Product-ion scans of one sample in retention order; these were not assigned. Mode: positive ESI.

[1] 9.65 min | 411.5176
81.1006:42 83.0808:23 83.1172:100 84.1114:25 93.1046:23 95.1227:62 97.1009:85 109.1418:35 133.1520:21 135.1680:73 142.9993:25 147.1346:22 147.1560:23 149.1938:35 161.1938:41 162.1646:21 163.1730:28 166.1605:22 177.1951:24 189.1993:22 203.2576:26 294.2669:31 323.2409:28 357.2683:21 360.2358:27 369.4359:21 373.1517:21 394.4467:21

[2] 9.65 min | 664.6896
109.1408:16 120.0893:41 133.1517:12 138.1068:46 157.1803:10 159.1743:18 173.1988:12 189.2353:48 201.2418:11 203.2563:28 211.2298:12 213.2431:27 215.2592:18 227.2655:11 227.2842:18 239.2722:16 295.3504:14 309.3760:13 325.3229:13 365.2718:14 417.4320:12 439.3650:10 527.5358:18 527.5880:100 528.5894:48 529.5925:11 542.6043:15 664.6835:67

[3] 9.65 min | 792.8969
87.0780:3 95.1224:1 99.1189:2 101.1058:2 157.1808:1 175.1965:2 293.2435:1 322.3456:1 365.2706:1 377.4643:1 513.5344:1 545.5441:1 549.5887:1 623.5961:1 623.6964:3 630.7993:2 710.8235:1 743.8051:1 747.7816:2 767.4552:1 777.8492:1 788.8530:1 789.3523:1 789.8827:4 790.7207:2 790.8438:1 790.9099:2 792.8982:100

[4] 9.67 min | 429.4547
85.1176:2 95.1032:2 109.1215:2 137.1224:3 149.1226:2 163.1104:1 163.1418:4 164.1152:4 165.1220:49 166.1248:3 175.1443:3 177.1260:5 187.1479:1 191.1436:5 201.1652:3 203.1775:1 205.1599:5 206.1613:1 219.1775:3 233.1963:1 261.2378:2 275.2538:1 289.2777:1 303.2905:1 401.4145:1 411.4368:2 427.3855:6 429.4544:100

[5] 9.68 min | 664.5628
95.1029:7 109.1196:11 120.0679:31 123.1407:9 138.0813:38 177.1931:7 189.1978:12 190.2039:7 191.2143:8 199.1778:7 203.2162:12 213.2042:13 217.2393:11 241.2394:7 255.2645:11 267.2620:14 295.2984:9 309.3153:8 310.3161:6 325.2672:7 349.3612:10 365.2082:7 405.4259:63 406.4302:21 527.4891:100 528.4984:31 593.6419:8 664.5645:56

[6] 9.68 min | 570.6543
87.0622:2 139.1733:2 164.9524:4 165.1218:2 251.2955:3 261.1980:2 266.3344:22 268.3090:11 269.3218:3 283.3372:3 284.3473:33 285.2348:3 285.3530:7 298.3705:3 302.3639:7 303.3638:3 310.3368:2 317.2726:2 326.3668:3 516.6065:2 534.6281:14 535.6282:6 552.6396:55 553.6435:16 554.6425:5 567.6689:2 568.5587:2 570.6538:100

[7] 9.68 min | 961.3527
87.0583:2 115.0973:2 117.1119:3 331.2937:3 337.1655:2 389.3177:2 447.3771:2 503.3992:2 505.4276:2 563.4822:3 621.5294:2 679.5819:3 737.6475:2 738.6587:2 792.7570:3 793.7494:3 853.7452:2 911.8146:2 932.8307:2 957.3549:2 957.3947:2 957.4819:2 957.8681:7 958.3668:13 958.8688:16 959.3668:5 959.8359:36 961.3510:100

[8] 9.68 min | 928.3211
87.0603:65 99.0998:12 115.0961:18 117.1151:16 157.1483:10 302.2744:11 313.2597:10 331.2828:11 389.3273:10 447.3708:15 448.3812:11 505.4364:20 563.4819:19 564.4844:10 621.5322:25 679.5902:27 737.6409:27 738.6415:15 795.6924:24 853.7465:15 907.7909:37 908.2874:29 908.8010:30 909.3157:11 911.8256:9 925.8260:15 926.3460:19 928.3176:100

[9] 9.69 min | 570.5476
109.0993:7 119.0768:4 121.1024:5 164.9108:5 202.0993:4 211.1301:4 233.1147:5 254.2862:7 261.1409:4 266.2833:25 267.2888:9 268.2932:4 283.2832:4 284.2937:43 285.2975:12 286.3049:4 302.3060:9 310.2784:7 317.2067:9 326.2993:8 517.5252:4 534.5215:16 535.5383:6 552.5345:52 553.5109:9 553.5469:28 568.4661:6 570.5489:100

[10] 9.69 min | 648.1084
81.0294:4 99.0817:3 101.0710:2 117.0893:5 175.1317:4 186.1255:6 215.1477:3 244.1701:3 247.8365:3 254.9546:3 267.1795:4 287.1924:2 291.2206:2 305.8695:2 337.1042:43 338.1090:9 361.2288:2 409.2756:3 447.2955:4 505.3371:3 563.3726:3 621.4168:4 641.1086:4 645.4648:3 645.4919:3 646.4163:2 646.4954:3 648.1085:100

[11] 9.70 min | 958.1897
99.0799:28 115.0726:13 117.0910:30 175.1313:16 233.1772:19 337.1123:12 447.2998:30 448.2949:14 505.3391:23 563.3912:18 621.4199:31 622.4169:16 679.4592:42 680.4534:12 681.4688:12 735.4892:14 737.4928:15 792.5891:12 795.5468:21 854.6090:18 873.5901:17 911.6414:16 912.6362:12 950.1904:15 955.6912:12 956.1276:12 956.2292:14 958.1942:100

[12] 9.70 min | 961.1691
81.0313:1 87.0433:1 101.0949:1 117.0905:2 175.1337:1 186.1255:1 233.1756:1 389.2540:2 447.2961:1 505.3401:2 563.3780:2 564.3853:1 619.4116:1 621.4188:1 622.4269:1 679.4663:2 737.5037:2 795.5455:2 853.5872:1 854.5867:1 957.1869:4 957.6873:5 958.1935:18 958.6926:19 959.1942:10 959.4394:1 959.6595:25 961.1692:100

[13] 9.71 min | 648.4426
81.0308:4 101.0690:3 115.0767:4 117.0933:3 157.1038:3 157.1204:2 175.1298:4 186.1223:6 215.1428:4 244.1648:4 267.1779:3 273.1854:3 305.8770:6 306.2015:3 325.2167:3 337.1045:46 338.1064:8 389.2515:3 409.7767:3 438.2858:4 447.2959:5 505.3338:3 563.3806:3 608.4337:3 646.1210:2 646.4557:3 646.8080:3 648.4424:100

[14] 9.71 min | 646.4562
81.0303:34 117.0904:61 175.1340:18 186.1239:17 215.1489:28 244.1661:24 247.8286:16 267.1765:31 305.8708:16 306.2066:16 325.2207:17 337.1058:100 383.2705:16 389.2534:24 409.2666:18 439.2898:16 447.2990:18 467.8192:19 505.3461:21 561.3621:20 564.3788:15 582.3835:15 608.4170:17 621.4202:32 646.4518:27

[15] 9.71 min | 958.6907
81.0319:9 87.0440:11 99.0805:16 115.0744:9 117.0899:18 157.1210:10 175.1333:10 331.2116:8 389.2450:13 447.2957:8 505.3328:14 561.3602:10 563.3738:12 621.4189:23 622.4207:8 679.4534:16 680.4579:7 737.5038:19 738.5056:12 795.5443:20 853.5872:18 911.6328:21 912.6411:7 955.6551:9 955.7110:13 956.2206:12 957.1815:18 958.6939:100

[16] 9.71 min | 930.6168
87.0437:12 101.0955:2 117.0901:2 157.1205:3 203.1258:3 233.1779:3 447.2911:3 505.3353:4 506.3362:2 563.3806:3 564.3807:2 621.4119:4 679.4584:2 737.5029:4 795.5370:3 853.5825:2 879.5944:2 907.6164:12 908.1201:9 908.6274:4 911.6274:2 921.1487:2 926.1541:2 926.6893:3 927.6600:4 928.1448:21 928.6474:29 930.6205:100

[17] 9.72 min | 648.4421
81.0308:5 99.0800:4 117.0901:5 157.1176:2 175.1362:3 186.1226:3 215.1464:3 233.1731:2 244.1659:3 247.8280:2 267.1750:4 273.1862:2 305.8722:2 337.1054:35 338.1063:3 371.2402:2 380.2495:2 389.2465:3 409.2521:2 438.2879:4 447.2939:7 467.3123:2 505.3377:3 563.3742:4 621.4182:5 645.5015:2 646.4481:5 648.4443:100

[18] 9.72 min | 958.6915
81.0306:5 99.0796:8 117.0902:10 157.1202:8 175.1311:10 389.2493:14 447.2992:13 503.3130:6 505.3328:15 563.3773:10 564.3817:8 621.4185:14 679.4573:24 680.4659:7 737.5012:19 795.5447:14 796.5472:5 853.5827:15 854.5806:5 911.6294:10 912.6368:8 949.6877:5 955.6376:5 955.7089:8 956.2144:12 956.7137:6 957.1768:17 958.6868:100

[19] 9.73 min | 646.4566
81.0305:53 99.0800:45 115.0738:28 117.0911:82 186.1232:59 215.1466:72 233.1703:62 244.1676:50 247.8306:63 267.1765:76 273.1823:27 286.8561:42 305.2015:33 325.2212:31 331.2107:35 337.1047:100 363.9143:35 371.2435:25 389.2502:33 409.2683:79 438.2875:51 447.2897:69 467.3057:40 503.3179:26 505.3354:54 563.3740:28 621.4186:46 646.4579:57

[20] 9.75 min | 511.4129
135.1124:2 142.9386:42 144.0789:3 160.9492:3 161.1059:2 170.0997:2 226.2119:2 227.1419:20 227.7838:2 254.2455:6 255.2558:4 282.2786:7 299.3011:3 307.0703:2 307.2619:3 337.1031:2 372.9791:2 381.3219:2 468.9776:2 482.8714:3 508.2858:2 508.3589:2 508.5580:2 508.5849:3 508.6123:3 509.4374:3 509.4914:3 511.4144:100

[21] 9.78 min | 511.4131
106.0754:2 133.0853:3 142.9378:100 144.9334:5 160.9496:9 227.1397:28 251.1267:3 253.2705:3 254.2505:5 271.2629:3 281.2939:2 282.2849:3 283.2833:2 299.3108:6 508.5853:9 509.2543:2 509.3069:3 509.4159:2 509.5031:9 509.5509:3 509.5887:4 511.4134:87

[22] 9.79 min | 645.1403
81.0308:52 99.0805:64 117.0906:77 175.1327:63 186.1228:55 215.1452:47 233.1740:41 244.1675:53 247.8314:90 248.1671:47 267.1778:78 273.1818:56 286.8607:44 305.8715:56 380.2452:40 389.2505:74 409.2638:64 409.7715:42 438.2874:60 447.2939:100 467.3077:43 496.3304:42 505.3343:93 506.3361:38 525.3522:46 563.3738:90 564.3848:39 621.4161:95

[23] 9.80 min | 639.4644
81.0306:54 99.0799:48 115.0742:36 117.0918:97 157.1178:37 175.1329:71 186.1250:77 228.8143:34 233.1745:52 244.1662:42 247.8288:75 248.1618:38 267.1764:72 273.1864:64 351.2231:33 380.2396:43 389.2516:52 409.2678:43 438.2909:75 438.7906:41 447.2929:100 467.3070:44 467.8110:38 496.3302:64 505.3322:42 525.3503:41 563.3772:48 621.4202:35

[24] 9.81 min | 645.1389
81.0307:84 99.0798:72 117.0914:95 157.1082:47 157.1198:51 175.1304:44 186.1241:84 215.1470:49 233.1712:49 244.1674:43 247.8298:85 248.1657:47 267.1769:84 273.1870:45 305.8687:42 331.2123:42 371.2408:54 389.2494:93 409.2681:67 438.2903:79 438.7931:53 447.2948:85 467.3129:46 496.3277:59 505.3359:100 563.3794:80 621.4156:78 622.4190:45

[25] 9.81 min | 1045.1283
959.1793:3 959.6494:6 960.1416:6 960.6674:100 960.8992:2 961.0082:3 961.1700:98 961.3409:2 961.4788:2 961.6662:67 962.1700:21 962.6785:11 963.1672:3 1040.7188:4

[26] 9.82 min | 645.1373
81.0320:43 99.0803:40 117.0909:68 157.1184:44 175.1329:35 186.1258:68 215.1435:41 244.1656:32 247.8308:79 267.1801:45 286.8597:33 302.2028:32 305.8682:40 351.7299:41 371.2420:38 380.2468:48 389.2507:88 409.2659:46 409.7672:32 438.2928:33 447.2940:97 467.3103:62 467.8123:32 496.3282:32 505.3324:63 506.3372:38 563.3772:100 621.4190:76

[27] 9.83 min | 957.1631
87.0439:35 99.0799:32 115.0765:16 117.0902:50 157.1230:26 175.1324:29 389.2492:48 447.2943:58 505.3370:77 563.3773:63 621.4190:71 622.4197:37 679.4628:97 680.4688:22 737.5044:100 738.5040:40 795.5422:59 796.5485:36 853.5858:82 854.5936:37 911.6213:31 912.6274:21 936.6442:25 937.1475:27 949.6780:21 950.1826:16 955.1926:17 957.1644:62

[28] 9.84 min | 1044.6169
959.6348:12 960.1334:9 960.5027:4 960.6657:100 961.0312:2 961.1700:100 961.6685:70 962.1685:25 962.6797:6 963.1824:3 1040.6207:4 1040.6698:3 1041.1624:2

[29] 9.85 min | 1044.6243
959.6375:7 960.0551:2 960.1427:11 960.6662:78 961.0186:3 961.1694:100 961.5383:2 961.6719:53 962.1717:22 962.6678:9

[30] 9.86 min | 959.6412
87.0441:12 99.0812:7 117.0900:9 157.1202:5 175.1343:7 389.2547:8 447.2947:11 505.3379:12 563.3779:13 621.4147:17 622.4255:6 679.4636:13 680.4639:6 737.5042:16 738.5098:6 795.5435:17 796.5459:9 853.5839:11 854.5922:5 911.6263:10 912.6346:6 936.6381:7 937.1442:10 955.7074:8 956.2143:7 957.1644:18 957.6731:25 959.6459:100

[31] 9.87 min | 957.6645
87.0440:51 117.0917:38 157.1217:18 175.1308:42 186.1221:35 233.1713:24 389.2485:46 447.2951:48 505.3349:54 506.3411:21 563.3773:56 621.4206:100 622.4183:23 679.4592:75 680.4738:30 737.5018:85 738.5089:33 795.5472:59 796.5540:35 853.5809:46 854.5834:21 911.6431:28 912.6320:24 936.6354:28 937.1453:45 954.6841:17 955.7004:30 957.6620:97

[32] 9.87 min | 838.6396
99.0806:3 117.0868:6 157.1083:4 177.1228:3 200.1234:3 248.1597:3 265.8629:3 305.8776:4 365.1600:3 389.2423:4 467.2722:3 500.3210:3 644.6080:3 677.5148:14 678.5044:4 700.5068:3 783.8184:3 783.8777:7 784.5490:6 821.5538:3 833.4903:4 835.5927:11 835.6667:5 836.0945:5 836.5884:7 836.6497:5 837.0900:4 838.6423:100

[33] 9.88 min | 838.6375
99.0813:4 101.0722:3 158.1270:4 175.1346:3 194.1182:3 200.1212:2 262.2601:2 365.1371:5 499.3862:4 500.3242:3 567.4340:2 603.4098:3 673.4769:3 677.5150:11 677.5797:2 737.4976:3 782.9323:3 783.1907:2 783.8665:5 784.5692:2 784.8663:4 835.5795:6 835.7985:2 836.0820:6 836.5314:5 836.5788:5 836.6859:3 838.6432:100

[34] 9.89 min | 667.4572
81.0300:7 99.0827:4 115.0772:4 117.0911:5 118.0925:4 157.1241:4 215.1452:4 233.1727:4 247.1550:6 305.8787:6 325.2177:7 365.1351:8 409.2800:4 438.2943:3 447.2950:4 467.3155:3 499.3667:4 499.3844:4 563.3756:3 621.4312:4 648.1084:5 664.4650:5 665.1587:4 665.4751:8 665.5206:6 665.8024:9 665.9568:7 667.4541:100

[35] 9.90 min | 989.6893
87.0415:4 117.0905:3 215.1544:2 273.1758:3 337.1068:4 445.2807:3 447.2916:2 505.3293:5 563.3745:5 622.4084:3 735.4815:2 737.5002:6 738.5024:2 795.5472:3 796.5596:4 853.5833:5 911.6449:3 960.6754:4 961.1609:4 969.6764:4 985.6676:3 985.7390:3 986.1801:6 986.6948:6 987.2191:12 987.7013:11 988.1771:4 989.6861:100

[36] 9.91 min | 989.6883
87.0439:2 115.0740:1 117.0926:2 157.1230:1 175.1309:2 233.1780:2 337.1067:3 371.2388:2 429.2737:1 503.3150:2 504.3234:1 505.3318:2 563.3788:4 621.4199:2 622.4193:1 679.4689:2 737.5078:3 795.5501:4 853.5944:2 911.6136:2 960.6649:2 969.6754:2 986.2139:5 986.6996:4 987.0214:1 987.2069:11 987.7100:13 989.6862:100

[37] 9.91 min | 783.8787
87.0450:4 99.0825:4 101.0962:4 117.0900:6 175.1356:9 325.2155:6 371.2399:5 389.2550:4 409.2692:4 429.2724:3 438.2852:5 445.2373:4 447.2904:5 467.3157:4 497.3286:5 505.3302:5 554.3796:4 679.4417:5 680.4662:3 780.5605:6 781.1804:4 781.5383:7 781.5802:8 781.6230:7 781.8802:14 782.2216:23 782.2944:5 783.8732:100

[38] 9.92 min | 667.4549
81.0313:2 99.0794:2 117.0896:5 157.1206:3 175.1314:5 186.1229:7 215.1441:2 227.8102:3 244.1643:4 247.8264:4 267.1747:5 302.2080:3 305.8706:4 325.2126:5 363.9111:2 365.1354:3 409.2708:2 438.2926:3 447.2903:3 505.3321:3 563.3763:2 621.4145:2 660.4716:2 665.1285:2 665.4652:5 665.7967:5 667.4552:100

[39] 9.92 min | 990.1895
81.0322:1 87.0440:2 99.0823:3 117.0898:5 244.1641:1 331.2366:2 337.1101:3 369.2642:1 447.2840:2 505.3318:5 621.4140:3 677.4352:2 679.4577:3 680.4678:2 737.5037:3 795.5424:1 853.5825:3 893.6170:2 960.6364:3 961.1505:1 969.6800:1 986.1964:5 986.7158:5 987.2101:18 987.7132:17 988.2169:9 988.6799:39 990.1878:100

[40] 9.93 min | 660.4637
99.0789:13 101.0932:17 115.0754:19 117.0906:31 157.1216:20 166.1272:14 175.1130:12 186.1232:17 273.1822:13 313.1952:14 373.2309:16 380.2447:23 387.2304:21 389.2507:19 409.2692:12 437.7917:18 447.2902:24 466.3125:12 496.3242:12 505.3332:19 561.3760:15 563.3782:18 619.4100:13 657.4378:100 657.4991:20 657.7727:83 658.1068:53 658.4489:18

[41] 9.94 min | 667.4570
81.0313:3 99.0800:2 115.0728:2 117.0906:7 175.1313:4 186.1219:4 215.1494:2 233.1775:2 244.1666:2 247.8299:4 267.1791:5 302.2076:2 325.1885:2 325.2170:3 365.1359:2 389.2571:2 409.2671:3 445.2780:2 447.2962:4 467.3098:3 505.3345:3 525.3527:2 621.4189:4 660.1224:2 665.4679:4 665.8059:6 667.4567:100

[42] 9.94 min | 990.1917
87.0420:2 99.0800:3 117.0908:2 175.1308:1 186.1230:1 331.2126:1 337.1107:1 389.2542:2 447.2961:2 505.3288:1 563.3766:2 621.4212:2 679.4619:3 737.5045:3 738.5107:3 795.5422:4 796.5481:1 853.5864:3 911.6353:2 969.6915:2 970.6898:1 986.2027:2 986.7069:3 987.2084:13 987.7182:16 988.2173:9 988.6795:22 990.1901:100

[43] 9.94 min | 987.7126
99.0814:16 117.0911:29 175.1328:8 186.1259:7 331.2047:7 389.2530:9 447.2862:7 503.3269:7 505.3285:10 563.3823:12 621.4135:18 622.4195:7 679.4672:23 680.4650:11 737.5018:21 738.5002:8 795.5583:11 851.5646:6 853.5967:16 854.5822:8 911.6171:13 969.6651:6 970.6685:7 984.7336:19 985.2350:13 985.7241:15 986.1921:35 987.7083:100

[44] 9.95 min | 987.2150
87.0434:6 99.0817:7 115.0741:10 117.0898:23 157.1229:5 175.1361:9 215.1618:6 233.1732:10 331.2284:6 389.2726:9 447.3046:5 505.3365:16 563.3724:13 621.4198:15 679.4601:17 737.4998:18 795.5518:16 796.5538:7 853.5923:13 854.5738:6 911.6271:14 969.6733:10 983.6650:6 984.2179:7 984.7277:24 985.1689:5 985.2551:14 987.2161:100

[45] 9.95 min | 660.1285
81.0297:27 99.0790:20 115.0762:23 117.0915:65 157.1184:19 175.1329:30 186.1252:24 233.1735:21 244.1697:20 247.1574:27 247.8270:27 273.1832:26 305.8750:23 325.2191:22 387.2357:21 438.2836:19 445.2790:17 447.2972:23 458.3046:21 496.3318:17 505.3380:21 563.3846:25 621.4114:26 657.4411:100 657.5418:36 657.7720:86 658.1094:53 658.4411:44

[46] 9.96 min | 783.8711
87.0451:8 99.0813:4 117.0903:10 157.1216:5 215.1484:5 233.1726:4 255.2309:9 286.8603:4 331.2092:4 363.9150:5 371.2491:4 380.2515:4 385.2146:4 409.7682:5 447.2862:4 467.3120:6 505.3382:4 525.8569:4 554.3650:5 555.3736:4 583.8934:5 780.5604:8 780.6683:5 781.5160:5 781.5874:10 781.8904:15 782.2227:12 783.8747:100

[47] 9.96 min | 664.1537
81.0299:57 99.0808:64 115.0781:62 117.0906:79 175.1316:85 186.1240:53 215.1469:45 233.1720:67 244.1671:42 247.8293:40 248.1666:47 267.1767:61 273.1861:78 305.8744:56 325.2168:42 331.2108:49 389.2471:55 409.2678:56 429.2818:49 438.2861:65 447.2949:100 467.3088:58 505.3338:72 525.3548:42 525.8510:38 563.3733:61 621.4203:76 661.4533:40

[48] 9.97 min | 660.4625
81.0313:59 99.0806:30 101.0956:27 117.0906:66 175.1320:42 186.1239:34 233.1746:34 244.1669:36 247.8297:60 248.1648:21 267.1760:32 302.2073:27 305.8723:25 306.2122:20 380.2484:28 409.2646:29 438.2896:32 447.2942:59 467.3116:25 496.3253:22 505.3355:29 525.3499:21 563.3743:25 621.4207:20 657.4402:100 657.7719:93 658.1052:42 658.4514:21

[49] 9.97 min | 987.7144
87.0445:6 99.0825:6 117.0919:20 157.1216:6 175.1291:13 185.1192:6 213.1100:5 389.2497:12 447.2903:13 505.3389:21 563.3790:17 621.4221:20 679.4631:25 680.4519:7 737.4981:30 738.5030:10 795.5452:18 796.5555:9 853.5901:16 854.5751:6 911.6256:8 912.6417:11 969.6649:8 970.6747:8 983.6534:6 984.7296:10 985.2419:8 987.7115:100

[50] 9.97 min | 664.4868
81.0305:33 87.0452:61 99.0806:100 117.0911:85 157.1241:59 175.1318:67 186.1232:59 215.1456:57 247.8275:51 267.1790:47 286.8583:38 305.8753:42 313.2008:33 351.2252:43 380.2475:30 389.2513:49 409.2689:66 429.2895:33 438.2856:75 438.7929:37 447.2947:91 467.3065:44 467.8164:33 496.3315:46 505.3391:50 563.3735:67 621.4202:85 622.4233:32

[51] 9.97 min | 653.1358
81.0321:6 99.0815:9 101.0966:7 108.0840:6 117.0904:8 137.1062:4 166.1300:9 175.1328:7 186.1230:6 195.1469:7 195.8026:7 206.1389:5 215.1471:5 215.1745:3 233.1781:7 273.1932:7 302.2139:3 337.1045:100 338.1079:23 369.2382:3 372.7687:3 397.2219:3 447.2951:6 505.3381:3 563.3764:11 622.4355:3 649.4451:3 651.5535:5

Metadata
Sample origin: Homo sapiens
Acquired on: maXis
Material: feces
Dataset: Danone fermentation study
Tags: fecal, fermentation, fermented foods
Accession: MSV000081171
